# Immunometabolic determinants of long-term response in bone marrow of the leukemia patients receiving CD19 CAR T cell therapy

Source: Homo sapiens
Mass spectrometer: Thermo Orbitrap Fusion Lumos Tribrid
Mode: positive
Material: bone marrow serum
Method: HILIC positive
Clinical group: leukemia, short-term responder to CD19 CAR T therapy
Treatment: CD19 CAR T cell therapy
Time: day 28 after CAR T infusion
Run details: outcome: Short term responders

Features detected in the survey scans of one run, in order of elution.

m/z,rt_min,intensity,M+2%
235.242,1.34,4.9e5,-
416.264,1.34,4.0e5,-
608.489,1.34,2.7e5,-
262.225,1.34,2.0e5,-
547.436,1.35,5.8e5,-
135.117,1.35,4.5e5,-
571.493,1.35,3.8e5,-
280.154,1.35,3.7e5,-
529.425,1.35,3.4e5,-
173.133,1.35,3.3e5,-
419.389,1.35,3.3e5,-
218.154,1.35,3.2e5,-
256.851,1.35,2.2e5,-
433.368,1.36,1.8e6,-
449.363,1.36,1.4e6,-
109.101,1.36,1.3e6,-
557.456,1.36,1.2e6,-
415.357,1.36,1.0e6,-
105.070,1.36,9.6e5,-
315.253,1.36,9.1e5,-
253.216,1.36,8.1e5,-
419.352,1.36,7.6e5,-
431.352,1.36,7.0e5,-
392.361,1.36,6.8e5,-
119.085,1.36,6.8e5,-
133.101,1.36,6.7e5,-
147.117,1.36,6.4e5,-
80.049,1.36,6.4e5,-
107.085,1.36,6.2e5,-
451.378,1.36,5.8e5,-
482.384,1.36,5.8e5,-
490.280,1.36,5.6e5,-
533.456,1.36,5.5e5,-
175.148,1.36,5.4e5,-
193.159,1.36,5.3e5,-
123.117,1.36,5.3e5,-
463.378,1.36,5.1e5,-
484.400,1.36,4.7e5,-
617.475,1.36,4.6e5,-
291.232,1.36,4.6e5,-
149.133,1.36,4.3e5,-
165.127,1.36,4.3e5,-
506.428,1.36,4.1e5,-
432.355,1.36,3.7e5,-
233.227,1.36,3.7e5,-
167.143,1.36,3.7e5,-
271.227,1.36,3.6e5,-
251.237,1.36,3.6e5,-
139.112,1.36,3.5e5,-
211.169,1.36,3.3e5,-
413.342,1.36,3.2e5,-
111.080,1.36,3.2e5,-
536.431,1.36,3.0e5,-
497.343,1.36,2.8e5,-
550.455,1.36,2.7e5,-
545.420,1.36,2.6e5,-
363.326,1.36,2.6e5,-
97.101,1.36,2.6e5,-
303.232,1.36,2.5e5,-
131.086,1.36,2.5e5,-
313.237,1.36,2.5e5,-
589.446,1.36,2.4e5,-
301.089,1.36,2.3e5,-
181.122,1.36,1.8e5,-
225.185,1.37,1.7e6,-
519.404,1.37,1.6e6,-
403.357,1.37,1.5e6,-
81.070,1.37,1.5e6,-
261.221,1.37,1.2e6,-
447.347,1.37,1.2e6,-
295.227,1.37,1.2e6,-
610.504,1.37,1.0e6,-
197.190,1.37,9.7e5,-
223.169,1.37,9.7e5,-
493.389,1.37,9.4e5,-
189.164,1.37,9.3e5,-
491.373,1.37,9.0e5,-
567.462,1.37,7.7e5,-
121.101,1.37,7.3e5,-
421.332,1.37,6.7e5,-
551.467,1.37,6.6e5,-
591.461,1.37,6.5e5,-
619.491,1.37,6.5e5,-
161.132,1.37,6.3e5,-
569.477,1.37,6.0e5,-
475.378,1.37,5.8e5,-
203.062,1.37,5.6e5,-
488.343,1.37,5.6e5,-
439.342,1.37,5.0e5,-
197.154,1.37,4.7e5,-
586.504,1.37,4.6e5,-
151.112,1.37,4.5e5,-
437.326,1.37,4.3e5,-
455.373,1.37,4.3e5,-
106.065,1.37,4.0e5,-
222.113,1.37,3.9e5,-
584.489,1.37,3.6e5,-
293.248,1.37,3.5e5,-
195.138,1.37,3.5e5,-
127.035,1.37,3.4e5,-
421.368,1.37,3.2e5,-
457.368,1.37,3.0e5,-
241.180,1.37,3.0e5,-
307.263,1.37,2.8e5,-
109.065,1.37,2.7e5,-
265.217,1.37,2.6e5,-
335.295,1.37,2.6e5,-
117.070,1.37,2.3e5,-
482.405,1.37,2.0e5,-
429.373,1.37,1.9e5,-
250.144,1.37,1.6e5,-
465.357,1.38,1.7e6,-
593.477,1.38,1.5e6,-
463.342,1.38,1.1e6,-
386.275,1.38,1.1e6,-
517.389,1.38,9.7e5,-
267.180,1.38,8.4e5,-
138.091,1.38,7.8e5,-
401.342,1.38,6.9e5,-
460.204,1.38,6.2e5,-
389.342,1.38,5.9e5,-
429.336,1.38,5.6e5,-
499.378,1.38,5.1e5,-
121.065,1.38,4.6e5,-
377.342,1.38,4.5e5,-
427.167,1.38,4.3e5,-
433.331,1.38,4.3e5,-
93.070,1.38,4.1e5,-
403.321,1.38,4.1e5,-
446.275,1.38,4.0e5,-
531.441,1.38,3.9e5,-
362.157,1.38,3.7e5,-
459.384,1.38,3.7e5,-
563.429,1.38,3.4e5,-
453.358,1.38,3.4e5,-
451.341,1.38,3.4e5,-
554.441,1.38,3.2e5,-
407.316,1.38,3.2e5,-
214.144,1.38,3.2e5,-
417.337,1.38,3.1e5,-
191.143,1.38,3.1e5,-
205.159,1.38,3.0e5,-
267.084,1.38,3.0e5,-
169.122,1.38,2.7e5,-
243.211,1.38,2.7e5,-
375.326,1.38,2.5e5,-
394.353,1.38,2.1e5,-
555.442,1.38,2.0e5,-
266.139,1.38,1.7e6,-
294.134,1.38,1.5e6,-
377.166,1.38,1.3e6,17
445.178,1.38,9.2e5,-
535.399,1.38,8.8e5,-
537.415,1.38,8.7e5,-
549.451,1.38,8.3e5,-
495.404,1.38,8.0e5,-
477.394,1.38,6.6e5,-
445.332,1.38,6.6e5,-
165.113,1.38,6.3e5,-
280.137,1.38,5.9e5,-
209.154,1.38,5.1e5,-
308.280,1.38,4.9e5,-
532.369,1.38,4.7e5,-
479.337,1.38,4.7e5,-
147.080,1.38,4.6e5,-
419.316,1.38,4.6e5,-
507.367,1.38,4.4e5,-
248.128,1.38,4.3e5,-
391.284,1.38,4.3e5,-
249.160,1.38,4.0e5,-
530.442,1.38,3.9e5,-
489.357,1.38,3.7e5,-
395.206,1.38,3.4e5,-
565.446,1.38,3.3e5,-
336.326,1.38,3.1e5,-
515.371,1.38,3.1e5,-
509.383,1.38,3.1e5,-
155.107,1.38,2.8e5,-
449.326,1.38,2.7e5,-
115.054,1.38,2.5e5,-
354.337,1.38,2.4e5,-
363.180,1.38,2.1e5,-
227.201,1.38,2.1e5,-
539.430,1.39,1.8e6,-
288.254,1.39,1.5e6,-
505.425,1.39,9.9e5,-
501.394,1.39,8.3e5,-
312.115,1.39,6.0e5,-
484.254,1.39,5.7e5,-
128.107,1.39,5.6e5,-
520.407,1.39,5.6e5,-
123.080,1.39,5.3e5,-
97.065,1.39,5.1e5,-
356.168,1.39,4.9e5,-
533.383,1.39,4.4e5,-
481.352,1.39,4.4e5,-
473.363,1.39,4.4e5,-
311.186,1.39,4.2e5,-
485.400,1.39,3.6e5,-
347.295,1.39,3.6e5,-
512.431,1.39,3.4e5,-
561.413,1.39,3.3e5,-
135.044,1.39,3.2e5,-
87.044,1.39,3.1e5,-
393.300,1.39,3.1e5,-
275.201,1.39,3.0e5,-
269.211,1.39,2.8e5,-
575.256,1.39,2.7e5,-
417.373,1.39,2.7e5,-
441.358,1.39,2.5e5,-
267.195,1.39,2.4e5,-
101.060,1.39,1.9e5,-
430.301,1.40,1.5e6,-
379.284,1.40,1.2e6,-
123.100,1.40,7.0e5,-
541.446,1.40,6.3e5,-
112.076,1.40,6.3e5,-
166.097,1.40,6.1e5,-
556.457,1.40,5.8e5,-
405.337,1.40,4.8e5,-
247.088,1.40,4.6e5,-
361.274,1.40,3.7e5,-
338.158,1.40,3.2e5,-
387.326,1.40,3.0e5,-
438.379,1.40,2.8e5,-
134.060,1.40,2.7e5,-
461.326,1.40,2.7e5,-
263.148,1.40,1.8e5,-
146.060,1.41,1.8e6,-
328.233,1.41,1.6e6,-
311.207,1.41,1.0e6,-
487.399,1.41,6.2e5,-
576.395,1.41,4.0e5,-
172.133,1.41,3.1e5,-
345.279,1.41,2.5e5,-
207.124,1.41,2.4e5,-
277.155,1.41,2.2e5,-
310.201,1.41,2.0e5,-
170.071,1.41,1.6e5,-
114.091,1.42,1.7e6,-
474.327,1.42,1.4e6,-
523.435,1.42,1.4e6,-
581.239,1.42,1.4e6,-
107.049,1.42,1.2e6,-
264.136,1.42,9.9e5,-
166.050,1.42,9.4e5,-
209.138,1.42,8.6e5,-
533.255,1.42,7.9e5,-
99.080,1.42,7.0e5,-
397.183,1.42,5.9e5,-
375.201,1.42,5.4e5,-
293.211,1.42,5.2e5,-
391.167,1.42,4.6e5,-
352.306,1.42,4.4e5,-
407.352,1.42,4.3e5,-
281.139,1.42,3.6e5,-
328.110,1.42,3.5e5,-
203.081,1.42,3.5e5,-
221.154,1.42,3.4e5,-
483.368,1.42,3.1e5,-
381.171,1.42,2.4e5,-
222.149,1.42,1.7e5,-
311.222,1.43,1.8e6,-
351.214,1.43,6.0e5,-
416.228,1.43,5.1e5,-
171.055,1.43,3.8e5,-
465.321,1.43,3.0e5,-
243.207,1.43,2.8e5,-
487.338,1.43,2.5e5,-
301.118,1.43,2.5e5,-
244.089,1.43,2.4e5,-
239.164,1.43,1.6e5,-
132.044,1.44,1.3e6,-
284.116,1.44,6.7e5,-
253.165,1.45,1.6e6,-
416.286,1.45,1.3e6,-
158.060,1.45,8.3e5,-
141.102,1.45,5.5e5,-
267.142,1.45,2.8e5,-
342.126,1.45,2.5e5,-
178.290,1.46,1.2e6,-
340.072,1.46,1.1e6,-
98.096,1.46,1.0e6,-
460.312,1.46,8.4e5,-
325.110,1.46,4.7e5,-
193.095,1.46,3.2e5,-
348.127,1.46,2.8e5,-
664.457,1.46,2.8e5,-
284.128,1.46,2.1e5,-
459.368,1.46,2.1e5,-
491.283,1.46,2.1e5,-
291.196,1.46,1.5e5,-
74.096,1.47,1.8e6,-
314.218,1.47,8.1e5,-
297.191,1.47,5.6e5,-
124.076,1.47,5.1e5,-
152.071,1.47,2.4e5,-
205.134,1.48,4.1e5,-
97.040,1.48,3.5e5,-
148.076,1.48,2.0e5,-
186.222,1.48,1.7e5,-
356.295,1.49,3.5e5,-
265.156,1.49,2.2e5,-
296.132,1.49,2.0e5,-
153.091,1.49,1.6e5,-
196.133,1.50,4.9e5,-
198.185,1.50,4.1e5,-
504.338,1.50,2.7e5,-
244.191,1.51,1.5e6,-
118.086,1.51,8.2e5,-
485.383,1.51,2.9e5,-
109.076,1.51,2.3e5,-
187.054,1.51,2.1e5,-
358.244,1.52,5.8e5,-
346.222,1.52,4.9e5,-
148.097,1.52,3.7e5,-
171.059,1.52,3.3e5,-
548.365,1.52,1.6e5,-
341.217,1.52,1.6e5,-
489.357,1.52,1.5e5,-
114.091,1.53,1.2e6,-
148.039,1.53,8.8e5,-
79.021,1.53,3.3e5,-
128.071,1.53,2.5e5,-
133.086,1.53,2.4e5,-
161.074,1.53,2.3e5,-
206.012,1.53,1.9e5,-
327.201,1.53,1.7e5,-
219.174,1.54,2.6e5,-
212.149,1.54,1.6e5,-
382.112,1.55,9.7e5,-
217.105,1.55,6.5e5,-
402.270,1.55,4.4e5,-
354.117,1.55,2.9e5,-
250.188,1.55,1.7e5,-
756.553,1.56,3.4e5,-
168.123,1.56,2.5e5,-
203.049,1.56,2.2e5,-
583.254,1.57,3.9e5,-
422.100,1.57,3.7e5,-
129.139,1.57,2.5e5,-
215.139,1.57,1.9e5,-
157.134,1.57,1.8e5,-
151.096,1.58,1.7e6,-
249.185,1.58,9.4e5,-
256.176,1.58,5.8e5,-
173.078,1.58,5.0e5,-
582.246,1.58,3.2e5,-
446.296,1.58,1.7e5,-
181.072,1.59,4.2e5,-
261.131,1.59,3.5e5,-
212.164,1.59,3.0e5,-
257.163,1.59,2.5e5,-
376.142,1.59,1.9e5,-
680.480,1.59,1.8e5,-
762.591,1.59,1.8e5,-
124.087,1.60,1.7e6,-
702.562,1.60,4.2e5,-
115.050,1.60,4.1e5,-
399.200,1.60,2.1e5,-
377.217,1.60,2.1e5,-
230.175,1.60,1.9e5,-
359.207,1.60,1.7e5,-
394.244,1.60,1.6e5,-
156.113,1.61,6.2e5,-
300.202,1.62,1.1e6,-
139.123,1.62,9.9e5,-
283.175,1.63,1.1e6,-
357.279,1.63,8.8e5,-
305.157,1.63,2.3e5,-
316.118,1.63,2.1e5,-
410.326,1.63,1.8e5,-
703.574,1.64,1.3e6,-
102.128,1.64,1.2e6,-
332.149,1.64,1.8e5,-
543.265,1.64,1.7e5,-
130.159,1.64,9.3e5,-
264.153,1.64,7.4e5,-
570.355,1.64,3.7e5,-
424.342,1.64,3.2e5,-
192.175,1.64,2.0e5,-
547.218,1.64,1.7e5,-
94.065,1.64,1.5e5,-
344.228,1.65,7.1e5,-
526.377,1.65,4.6e5,-
169.097,1.65,3.3e5,-
732.553,1.65,3.3e5,-
139.123,1.66,1.0e6,-
219.096,1.66,8.5e5,-
327.201,1.66,3.0e5,-
780.552,1.66,2.4e5,-
125.090,1.66,1.8e5,-
766.574,1.66,1.6e5,-
207.110,1.67,5.1e5,-
388.254,1.67,3.6e5,-
550.628,1.67,2.7e5,-
268.999,1.67,2.4e5,-
548.370,1.67,1.7e5,-
115.123,1.67,1.7e5,-
175.034,1.67,1.6e5,-
